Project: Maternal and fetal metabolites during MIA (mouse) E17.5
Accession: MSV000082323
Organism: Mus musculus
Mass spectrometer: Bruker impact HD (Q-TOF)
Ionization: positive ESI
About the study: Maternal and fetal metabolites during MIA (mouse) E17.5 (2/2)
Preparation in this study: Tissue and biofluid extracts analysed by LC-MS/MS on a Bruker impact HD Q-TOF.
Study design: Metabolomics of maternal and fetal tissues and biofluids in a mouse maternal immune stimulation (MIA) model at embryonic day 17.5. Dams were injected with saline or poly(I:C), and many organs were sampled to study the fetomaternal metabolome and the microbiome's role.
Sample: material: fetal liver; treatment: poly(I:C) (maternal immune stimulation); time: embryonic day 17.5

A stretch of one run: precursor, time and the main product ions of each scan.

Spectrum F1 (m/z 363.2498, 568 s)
msms = {77.007: 11, 181.159: 11, 184.068: 14, 184.995: 12, 190.129: 13, 210.934: 12, 234.025: 13, 234.905: 12, 258.035: 13, 266.113: 8, 310.310: 12, 317.171: 15, 322.278: 9, 329.264: 5, 332.150: 6, 336.148: 15, 340.176: 14, 343.221: 15, 347.157: 8, 347.284: 8, 361.181: 34, 363.249: 100}

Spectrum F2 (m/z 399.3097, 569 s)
msms = {86.097: 8, 140.068: 5, 165.097: 5, 200.876: 6, 203.111: 6, 216.985: 6, 295.006: 7, 299.003: 6, 313.204: 5, 325.147: 9, 331.218: 20, 332.214: 5, 337.205: 33, 338.213: 10, 339.223: 38, 340.203: 5, 341.220: 6, 355.219: 14, 357.226: 12, 357.247: 9, 366.251: 6, 369.162: 5, 377.983: 5, 378.678: 6, 380.211: 8, 392.311: 5, 397.305: 6, 399.309: 100}

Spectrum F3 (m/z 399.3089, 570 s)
msms = {99.111: 6, 124.998: 11, 131.089: 8, 135.081: 6, 143.089: 6, 153.080: 6, 159.115: 11, 163.119: 7, 171.005: 7, 171.039: 8, 184.072: 17, 201.012: 7, 221.124: 11, 231.028: 6, 240.242: 6, 241.192: 6, 243.106: 7, 277.208: 6, 291.099: 5, 308.086: 5, 319.195: 8, 331.222: 27, 337.205: 41, 338.199: 14, 339.216: 37, 355.221: 15, 387.044: 8, 399.309: 100}

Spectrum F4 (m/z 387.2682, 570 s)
msms = {104.102: 9, 105.064: 8, 116.023: 11, 119.085: 8, 130.045: 13, 138.118: 12, 152.058: 12, 164.016: 11, 179.229: 10, 184.058: 11, 184.077: 19, 187.080: 8, 214.999: 8, 221.116: 8, 226.255: 24, 227.968: 8, 238.151: 9, 245.229: 8, 284.243: 29, 285.247: 11, 290.302: 10, 295.197: 15, 326.010: 10, 331.218: 10, 340.271: 12, 370.285: 24, 385.281: 14, 387.267: 100}

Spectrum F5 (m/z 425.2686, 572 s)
msms = {85.027: 6, 86.032: 1, 88.039: 1, 109.100: 1, 119.022: 1, 129.057: 1, 153.992: 1, 184.071: 2, 199.026: 1, 204.007: 1, 226.914: 1, 241.951: 1, 260.899: 1, 337.169: 1, 337.203: 1, 339.227: 1, 343.190: 1, 360.691: 1, 364.711: 1, 367.258: 1, 369.298: 2, 378.185: 1, 403.306: 1, 408.782: 1, 419.281: 1, 422.766: 3, 423.262: 2, 425.268: 100}

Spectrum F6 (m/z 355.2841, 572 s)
msms = {81.071: 11, 95.087: 14, 109.103: 41, 116.073: 7, 121.100: 16, 135.005: 8, 175.154: 9, 178.164: 7, 184.068: 7, 219.218: 12, 245.233: 24, 247.233: 12, 257.094: 8, 259.092: 7, 263.177: 11, 263.238: 51, 264.212: 11, 264.241: 9, 288.100: 7, 308.116: 11, 318.119: 10, 319.940: 9, 331.307: 36, 331.943: 7, 332.308: 10, 337.260: 7, 338.348: 10, 355.282: 100}

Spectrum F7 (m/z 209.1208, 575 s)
msms = {80.061: 9, 102.971: 6, 119.088: 21, 123.118: 9, 129.069: 6, 131.002: 30, 131.043: 7, 141.075: 6, 143.054: 10, 143.980: 4, 149.017: 16, 153.017: 5, 166.986: 5, 167.023: 18, 171.030: 6, 203.003: 15, 209.119: 100}

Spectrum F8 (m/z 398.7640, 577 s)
msms = {95.084: 21, 124.996: 12, 130.998: 13, 145.114: 14, 163.014: 19, 171.121: 13, 184.075: 23, 197.082: 13, 202.020: 12, 223.028: 12, 235.164: 18, 251.183: 13, 287.253: 13, 309.191: 16, 310.081: 14, 311.191: 17, 319.199: 25, 321.210: 21, 321.914: 16, 331.219: 16, 337.207: 100, 338.202: 20, 339.220: 19, 343.197: 15, 355.214: 17, 357.227: 27, 396.257: 13, 398.759: 35}

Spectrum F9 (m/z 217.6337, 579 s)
msms = {83.082: 6, 86.974: 8, 95.083: 10, 100.990: 8, 107.084: 6, 131.002: 37, 133.875: 9, 149.014: 53, 150.015: 9, 153.989: 9, 164.059: 11, 167.023: 16, 177.005: 4, 197.119: 50, 198.122: 11, 206.123: 100, 208.985: 5, 213.066: 6, 215.135: 12}

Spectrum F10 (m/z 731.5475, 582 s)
msms = {125.000: 5, 184.074: 100, 377.267: 26, 378.272: 3, 731.542: 6}

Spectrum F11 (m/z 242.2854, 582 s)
msms = {113.964: 9, 127.111: 5, 133.101: 9, 143.995: 5, 149.013: 6, 167.028: 6, 173.059: 5, 181.153: 6, 197.123: 7, 199.012: 4, 199.099: 10, 200.051: 5, 201.058: 6, 217.903: 3, 221.902: 7, 226.881: 8, 242.288: 100}

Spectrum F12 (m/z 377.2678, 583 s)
msms = {109.100: 1, 121.102: 3, 134.934: 3, 177.007: 2, 186.095: 3, 195.120: 2, 219.034: 4, 227.054: 3, 239.240: 3, 243.907: 2, 245.218: 2, 282.886: 3, 332.227: 2, 335.185: 3, 339.161: 2, 341.171: 2, 343.234: 3, 357.300: 4, 375.271: 2, 377.269: 100}

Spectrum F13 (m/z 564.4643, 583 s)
msms = {152.059: 2, 175.115: 2, 184.075: 8, 221.122: 3, 246.228: 2, 270.280: 29, 271.281: 9, 305.217: 2, 319.188: 2, 321.203: 13, 324.214: 2, 337.211: 3, 339.218: 2, 408.793: 3, 409.282: 2, 423.770: 2, 444.060: 2, 447.749: 2, 478.326: 3, 501.545: 2, 504.259: 2, 546.443: 3, 558.268: 2, 561.327: 2, 562.296: 2, 562.326: 2, 562.419: 3, 564.463: 100}

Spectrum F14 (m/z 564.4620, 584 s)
msms = {99.047: 2, 102.089: 2, 123.082: 2, 125.002: 2, 139.109: 3, 163.037: 2, 165.056: 2, 175.111: 3, 184.075: 18, 186.945: 3, 240.105: 2, 269.111: 2, 270.280: 34, 271.283: 6, 282.280: 2, 308.091: 3, 321.210: 17, 395.234: 2, 440.745: 2, 477.224: 2, 478.328: 2, 487.209: 2, 508.412: 2, 515.301: 2, 522.232: 2, 561.332: 2, 562.340: 2, 564.462: 100}

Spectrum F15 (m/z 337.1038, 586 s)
msms = {93.963: 9, 95.076: 12, 130.996: 11, 144.016: 15, 177.091: 12, 184.072: 11, 185.010: 28, 192.945: 8, 200.966: 10, 205.038: 9, 225.033: 10, 281.299: 9, 295.865: 12, 318.179: 5, 326.906: 6, 335.145: 8, 335.257: 20, 337.108: 100}

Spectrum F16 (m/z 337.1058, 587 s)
msms = {98.974: 12, 135.007: 13, 140.982: 9, 163.022: 12, 173.012: 8, 179.070: 11, 184.978: 11, 208.944: 9, 217.098: 16, 223.094: 9, 247.902: 7, 248.239: 8, 249.116: 9, 276.004: 7, 279.093: 9, 282.280: 7, 293.046: 6, 302.060: 14, 314.180: 9, 335.163: 23, 335.255: 8, 337.105: 100}

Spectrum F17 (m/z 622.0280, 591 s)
msms = {95.089: 4, 184.077: 7, 203.056: 3, 242.931: 3, 245.942: 3, 249.135: 3, 266.932: 3, 268.927: 3, 285.956: 4, 289.144: 3, 289.953: 4, 312.007: 3, 331.963: 4, 351.949: 4, 413.977: 4, 457.986: 4, 475.058: 4, 477.992: 5, 480.046: 3, 481.354: 18, 482.356: 10, 528.402: 3, 540.009: 5, 558.024: 4, 602.385: 3, 618.380: 4, 619.351: 3, 622.030: 100}

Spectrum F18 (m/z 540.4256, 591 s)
msms = {104.106: 5, 153.050: 4, 159.146: 5, 169.084: 8, 177.121: 4, 181.133: 4, 182.092: 4, 184.076: 20, 234.998: 4, 240.248: 4, 242.013: 5, 259.974: 5, 263.276: 6, 270.279: 61, 271.300: 5, 288.299: 5, 355.881: 4, 410.273: 4, 418.711: 4, 427.397: 5, 434.741: 5, 441.195: 6, 478.330: 5, 491.231: 4, 510.281: 4, 537.548: 5, 538.388: 6, 540.428: 100}

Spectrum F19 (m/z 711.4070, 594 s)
msms = {82.946: 4, 87.047: 4, 98.985: 3, 184.076: 11, 239.002: 3, 259.171: 3, 333.166: 4, 365.096: 5, 505.388: 4, 510.454: 3, 522.239: 3, 548.652: 3, 569.166: 3, 584.129: 3, 600.193: 3, 611.314: 9, 627.339: 3, 627.444: 3, 633.468: 3, 637.287: 3, 653.278: 3, 655.353: 8, 655.422: 3, 656.360: 5, 657.368: 5, 706.644: 3, 709.375: 4, 711.409: 100}

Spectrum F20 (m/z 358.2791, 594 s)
msms = {81.068: 5, 83.076: 6, 88.020: 6, 90.018: 5, 122.031: 4, 153.130: 5, 161.130: 4, 182.903: 5, 191.048: 9, 249.256: 6, 254.287: 6, 258.003: 6, 286.251: 9, 296.232: 4, 300.930: 7, 301.146: 6, 303.244: 5, 312.235: 7, 312.271: 15, 321.312: 7, 336.934: 5, 338.319: 5, 338.354: 12, 339.315: 5, 342.291: 8, 356.207: 7, 356.335: 5, 358.278: 100}

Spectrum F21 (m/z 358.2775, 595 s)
msms = {91.018: 5, 107.053: 6, 124.056: 4, 125.076: 5, 128.964: 7, 184.076: 6, 205.126: 3, 213.036: 5, 217.042: 5, 229.169: 6, 235.240: 5, 254.287: 23, 255.290: 6, 265.298: 5, 267.985: 4, 299.363: 7, 300.076: 6, 312.270: 16, 315.151: 4, 320.922: 4, 321.309: 5, 324.139: 3, 333.290: 3, 338.335: 19, 339.067: 6, 339.349: 11, 342.258: 7, 358.278: 100}

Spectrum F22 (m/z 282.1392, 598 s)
msms = {127.890: 12, 132.994: 8, 135.083: 12, 142.051: 13, 165.023: 12, 193.078: 32, 206.087: 11, 207.090: 21, 215.113: 8, 220.114: 14, 222.117: 45, 226.095: 12, 231.121: 19, 235.117: 12, 238.874: 8, 241.121: 16, 242.123: 15, 243.118: 15, 252.124: 78, 259.895: 9, 264.123: 30, 271.125: 14, 282.141: 100}

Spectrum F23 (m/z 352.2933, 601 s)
msms = {88.041: 8, 95.084: 4, 97.100: 3, 118.071: 4, 124.985: 3, 125.002: 6, 128.071: 4, 129.127: 5, 146.999: 5, 163.151: 4, 184.073: 100, 187.083: 4, 222.220: 3, 223.749: 4, 231.102: 4, 256.269: 5, 264.271: 50, 265.274: 16, 279.195: 4, 301.177: 4, 313.289: 4, 331.304: 11, 333.930: 3, 335.238: 4, 343.241: 4, 343.288: 14, 343.793: 6, 349.229: 4}

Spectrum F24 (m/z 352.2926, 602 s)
msms = {80.028: 7, 85.100: 7, 105.052: 5, 125.002: 5, 130.997: 5, 170.127: 5, 173.087: 7, 175.119: 6, 183.907: 7, 184.037: 4, 184.073: 100, 185.077: 11, 209.010: 5, 239.235: 4, 255.187: 5, 257.270: 4, 264.269: 71, 265.274: 10, 313.215: 6, 314.216: 4, 327.228: 4, 329.162: 9, 331.228: 5, 331.303: 11, 333.310: 4, 338.335: 4, 343.283: 25, 343.788: 11}

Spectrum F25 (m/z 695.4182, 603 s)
msms = {122.029: 2, 131.088: 2, 159.966: 2, 184.073: 10, 203.131: 2, 220.039: 2, 249.085: 2, 262.733: 2, 313.275: 2, 352.138: 2, 367.193: 9, 368.199: 2, 369.203: 2, 371.266: 3, 380.780: 2, 388.181: 2, 418.488: 2, 484.707: 2, 555.263: 2, 597.305: 2, 612.333: 3, 614.332: 2, 641.331: 6, 646.871: 2, 691.433: 2, 692.463: 4, 692.820: 2, 695.414: 100}

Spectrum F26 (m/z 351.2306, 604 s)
msms = {79.054: 4, 85.097: 8, 119.082: 8, 125.005: 8, 131.090: 4, 137.139: 4, 149.018: 3, 184.074: 100, 184.104: 7, 186.096: 4, 239.225: 9, 263.085: 4, 264.216: 4, 264.267: 32, 265.274: 13, 294.027: 3, 297.084: 3, 308.134: 3, 314.275: 4, 327.715: 5, 331.189: 3, 331.285: 3, 331.302: 4, 343.284: 15, 343.788: 5, 349.204: 7, 349.326: 5, 351.229: 56}

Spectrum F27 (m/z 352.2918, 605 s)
msms = {85.103: 4, 95.086: 7, 96.857: 4, 115.070: 4, 123.117: 3, 124.998: 13, 131.091: 4, 151.153: 4, 161.130: 3, 184.073: 100, 221.230: 4, 233.194: 3, 237.056: 3, 237.992: 3, 239.092: 4, 251.228: 3, 256.274: 4, 257.264: 3, 264.269: 96, 265.273: 14, 279.225: 3, 315.768: 8, 328.974: 4, 331.297: 6, 336.289: 6, 343.289: 16, 343.780: 5, 350.306: 5}

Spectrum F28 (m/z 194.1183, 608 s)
msms = {84.931: 14, 135.042: 20, 144.978: 7, 150.061: 12, 150.984: 9, 194.117: 100}

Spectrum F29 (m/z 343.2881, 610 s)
msms = {78.969: 6, 86.108: 14, 111.039: 9, 125.001: 33, 132.013: 16, 167.023: 8, 177.165: 11, 184.073: 100, 185.080: 8, 194.057: 10, 239.236: 6, 248.930: 8, 264.269: 35, 265.270: 19, 266.276: 9, 284.950: 8, 301.365: 11, 310.003: 6, 315.249: 9, 341.081: 5, 341.119: 9, 341.236: 7, 341.267: 14, 343.290: 35}

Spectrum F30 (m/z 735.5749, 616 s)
msms = {125.002: 2, 184.074: 85, 185.079: 7, 186.076: 2, 376.277: 3, 379.283: 100, 380.285: 21, 381.288: 3, 554.417: 2, 732.550: 7, 732.602: 4, 735.571: 9}
